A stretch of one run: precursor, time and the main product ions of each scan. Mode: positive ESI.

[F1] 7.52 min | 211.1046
  (86.072, 25)
  (86.089, 9)
  (98.032, 7)
  (110.051, 11)
  (111.842, 5)
  (155.089, 7)
  (211.106, 100)

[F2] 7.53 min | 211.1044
  (80.923, 9)
  (86.075, 17)
  (138.101, 6)
  (139.099, 7)
  (152.011, 11)
  (183.112, 15)
  (211.105, 100)

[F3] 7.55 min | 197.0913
  (94.922, 11)
  (98.038, 12)
  (124.086, 9)
  (135.063, 8)
  (136.046, 11)
  (142.936, 9)
  (148.923, 7)
  (154.042, 8)
  (155.047, 11)
  (158.979, 9)
  (169.101, 15)
  (197.090, 100)

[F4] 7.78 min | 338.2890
  (81.049, 7)
  (83.065, 9)
  (85.083, 5)
  (97.044, 5)
  (97.080, 10)
  (100.054, 15)
  (111.094, 4)
  (114.068, 6)
  (123.092, 7)
  (125.073, 8)
  (128.081, 5)
  (137.105, 4)
  (155.112, 4)
  (163.124, 5)
  (177.132, 8)
  (185.147, 5)
  (198.150, 7)
  (207.173, 4)
  (212.159, 5)
  (219.175, 4)
  (226.182, 6)
  (240.189, 6)
  (268.226, 4)
  (303.267, 13)
  (304.276, 4)
  (321.264, 40)
  (322.265, 4)
  (338.289, 100)

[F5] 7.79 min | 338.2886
  (81.049, 8)
  (83.064, 7)
  (83.080, 4)
  (86.063, 6)
  (97.080, 17)
  (100.054, 9)
  (109.083, 5)
  (114.069, 11)
  (125.070, 14)
  (125.109, 7)
  (128.082, 7)
  (135.092, 6)
  (149.106, 5)
  (156.110, 6)
  (163.113, 5)
  (165.133, 5)
  (171.158, 4)
  (205.158, 9)
  (223.164, 5)
  (226.181, 6)
  (233.166, 5)
  (268.228, 5)
  (282.245, 6)
  (303.258, 7)
  (304.293, 5)
  (321.268, 25)
  (322.271, 16)
  (338.288, 100)

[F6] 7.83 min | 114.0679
  (89.980, 15)
  (99.979, 12)
  (100.089, 6)
  (114.068, 100)

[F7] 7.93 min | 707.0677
  (206.994, 1)
  (223.031, 3)
  (224.031, 2)
  (225.013, 3)
  (226.985, 2)
  (227.996, 1)
  (239.052, 1)
  (297.038, 1)
  (299.027, 3)
  (300.020, 2)
  (303.014, 1)
  (355.017, 2)
  (357.019, 4)
  (358.980, 2)
  (359.974, 1)
  (371.040, 3)
  (372.053, 5)
  (373.049, 5)
  (374.060, 2)
  (430.029, 2)
  (432.016, 2)
  (445.049, 2)
  (506.899, 1)
  (566.452, 1)
  (579.449, 3)
  (580.442, 3)
  (705.391, 2)
  (707.065, 100)

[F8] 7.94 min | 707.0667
  (82.054, 1)
  (162.874, 1)
  (167.028, 1)
  (191.872, 1)
  (226.008, 3)
  (265.989, 1)
  (266.100, 2)
  (267.037, 1)
  (268.965, 1)
  (284.968, 1)
  (299.020, 1)
  (301.019, 1)
  (345.385, 1)
  (347.923, 1)
  (355.018, 3)
  (356.024, 3)
  (357.015, 2)
  (360.984, 2)
  (371.052, 4)
  (373.040, 2)
  (417.009, 1)
  (430.758, 1)
  (431.034, 2)
  (442.684, 1)
  (447.057, 2)
  (566.459, 1)
  (642.241, 1)
  (707.068, 100)

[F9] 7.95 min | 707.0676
  (83.082, 6)
  (122.071, 5)
  (148.965, 5)
  (148.993, 6)
  (164.899, 6)
  (184.857, 6)
  (190.875, 5)
  (225.005, 6)
  (227.086, 7)
  (242.807, 6)
  (244.053, 8)
  (282.951, 5)
  (284.767, 5)
  (284.953, 6)
  (297.042, 6)
  (300.020, 6)
  (301.001, 11)
  (340.965, 6)
  (344.930, 6)
  (347.046, 6)
  (357.005, 5)
  (399.112, 5)
  (540.605, 5)
  (565.433, 8)
  (579.452, 13)
  (586.407, 6)
  (616.434, 6)
  (707.062, 100)

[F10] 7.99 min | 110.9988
  (86.919, 4)
  (86.985, 9)
  (87.983, 19)
  (89.984, 8)
  (96.989, 100)
  (105.993, 37)
  (109.002, 8)

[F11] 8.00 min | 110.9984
  (78.979, 12)
  (87.983, 83)
  (96.989, 100)
  (97.987, 21)
  (99.867, 6)
  (100.990, 8)
  (105.996, 29)
  (106.125, 7)
  (106.994, 8)

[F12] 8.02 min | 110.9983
  (87.984, 30)
  (88.982, 6)
  (96.921, 9)
  (96.989, 100)
  (97.985, 27)
  (99.989, 3)
  (105.978, 7)
  (105.995, 26)
  (106.079, 4)

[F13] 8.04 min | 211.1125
  (86.083, 12)
  (98.038, 9)
  (114.067, 11)
  (138.100, 8)
  (140.009, 2)
  (140.046, 6)
  (150.901, 9)
  (154.052, 5)
  (169.073, 6)
  (170.171, 6)
  (183.121, 5)
  (211.113, 100)

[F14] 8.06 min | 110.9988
  (87.984, 9)
  (96.989, 100)
  (97.985, 7)
  (101.930, 7)
  (105.993, 71)
  (106.992, 9)
  (108.998, 8)

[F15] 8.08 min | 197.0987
  (91.033, 7)
  (98.038, 10)
  (115.068, 8)
  (124.093, 13)
  (141.112, 12)
  (151.089, 10)
  (153.042, 15)
  (154.052, 14)
  (156.148, 10)
  (169.110, 6)
  (197.100, 100)

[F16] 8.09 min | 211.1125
  (114.062, 6)
  (116.951, 7)
  (135.091, 7)
  (138.104, 9)
  (154.046, 6)
  (168.115, 18)
  (183.122, 4)
  (194.094, 7)
  (211.115, 100)

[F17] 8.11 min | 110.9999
  (87.984, 55)
  (96.988, 100)
  (97.987, 35)
  (99.992, 23)
  (105.992, 91)
  (106.036, 14)
  (106.990, 11)

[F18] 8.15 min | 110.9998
  (79.979, 9)
  (87.986, 18)
  (96.989, 100)
  (97.987, 17)
  (105.994, 69)
  (106.993, 4)

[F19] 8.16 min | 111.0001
  (78.983, 31)
  (86.983, 19)
  (87.985, 19)
  (88.982, 10)
  (96.989, 100)
  (98.986, 13)
  (105.995, 95)
  (106.109, 14)
  (106.992, 18)
  (108.997, 12)
  (111.001, 7)

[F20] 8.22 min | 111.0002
  (87.985, 33)
  (89.919, 8)
  (96.991, 100)
  (97.124, 4)
  (97.989, 19)
  (99.993, 10)
  (101.926, 10)
  (105.994, 37)

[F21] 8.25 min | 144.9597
  (121.945, 100)
  (121.978, 11)
  (131.938, 16)
  (133.940, 7)
  (144.961, 10)

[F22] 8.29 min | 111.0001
  (86.987, 12)
  (87.986, 12)
  (88.985, 11)
  (96.991, 100)
  (97.991, 18)
  (99.994, 15)
  (100.989, 5)
  (105.990, 30)
  (106.995, 21)
  (108.996, 13)
  (110.999, 12)

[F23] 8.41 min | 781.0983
  (91.042, 9)
  (169.032, 4)
  (182.937, 5)
  (223.038, 4)
  (224.039, 9)
  (225.014, 11)
  (226.017, 7)
  (227.015, 4)
  (264.989, 5)
  (266.967, 9)
  (283.997, 4)
  (286.970, 4)
  (297.031, 4)
  (299.026, 13)
  (300.020, 4)
  (301.027, 6)
  (355.028, 6)
  (356.038, 6)
  (357.034, 4)
  (360.986, 5)
  (371.057, 13)
  (372.066, 8)
  (373.056, 7)
  (382.824, 4)
  (429.043, 9)
  (432.020, 6)
  (447.069, 16)
  (781.096, 100)

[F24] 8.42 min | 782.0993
  (122.080, 4)
  (204.107, 2)
  (225.020, 4)
  (226.022, 2)
  (227.013, 2)
  (281.019, 2)
  (297.046, 2)
  (299.030, 3)
  (300.035, 5)
  (301.023, 4)
  (327.933, 2)
  (340.990, 2)
  (355.031, 7)
  (356.034, 3)
  (357.016, 4)
  (360.990, 3)
  (371.060, 6)
  (372.064, 5)
  (373.052, 7)
  (374.061, 3)
  (429.045, 3)
  (445.073, 2)
  (446.072, 5)
  (448.067, 2)
  (510.129, 2)
  (774.708, 2)
  (778.331, 2)
  (782.101, 100)

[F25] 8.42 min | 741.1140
  (91.041, 17)
  (92.043, 8)
  (149.025, 18)
  (150.026, 10)
  (167.032, 32)
  (221.056, 13)
  (225.014, 35)
  (226.012, 8)
  (226.998, 7)
  (239.064, 26)
  (240.065, 13)
  (266.967, 9)
  (281.019, 10)
  (283.001, 14)
  (284.975, 14)
  (299.028, 100)
  (300.028, 22)
  (301.024, 14)
  (355.031, 16)
  (356.030, 9)
  (358.991, 22)
  (359.992, 9)
  (401.947, 8)
  (414.985, 19)
  (429.037, 30)
  (503.055, 21)
  (504.050, 15)
  (505.030, 9)

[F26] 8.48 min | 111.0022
  (78.983, 10)
  (86.983, 5)
  (87.987, 37)
  (96.992, 100)
  (97.990, 22)
  (99.998, 7)
  (100.989, 8)
  (105.997, 61)
  (107.997, 7)
  (110.999, 3)

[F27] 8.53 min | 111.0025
  (87.987, 8)
  (96.993, 98)
  (97.987, 14)
  (105.998, 100)
  (106.996, 18)

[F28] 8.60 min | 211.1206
  (80.035, 8)
  (86.079, 18)
  (87.085, 9)
  (93.065, 5)
  (98.043, 6)
  (114.076, 9)
  (151.136, 10)
  (152.062, 15)
  (154.055, 20)
  (155.042, 12)
  (164.091, 9)
  (171.070, 6)
  (183.130, 15)
  (211.120, 100)

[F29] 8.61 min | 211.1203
  (86.078, 14)
  (98.043, 8)
  (138.111, 9)
  (155.137, 9)
  (185.141, 12)
  (193.115, 7)
  (195.078, 8)
  (211.122, 100)

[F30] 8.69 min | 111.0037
  (87.982, 9)
  (96.975, 11)
  (96.996, 100)
  (97.045, 7)
  (97.082, 3)
  (97.988, 11)
  (99.946, 7)
  (99.997, 7)
  (105.997, 33)
  (106.994, 10)
  (108.941, 5)
  (109.002, 22)

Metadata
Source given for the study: Homo sapiens
Instrument: maXis
Medium: tryptic soy broth
Material: culture supernatant
Extract: SPE, 100% methanol elution
Method: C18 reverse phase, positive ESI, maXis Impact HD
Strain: Lactobacillus gasseri 224-1
Setting: aerobic
Project: HMP cultures full set
Tags: bacteria, cultures, gut
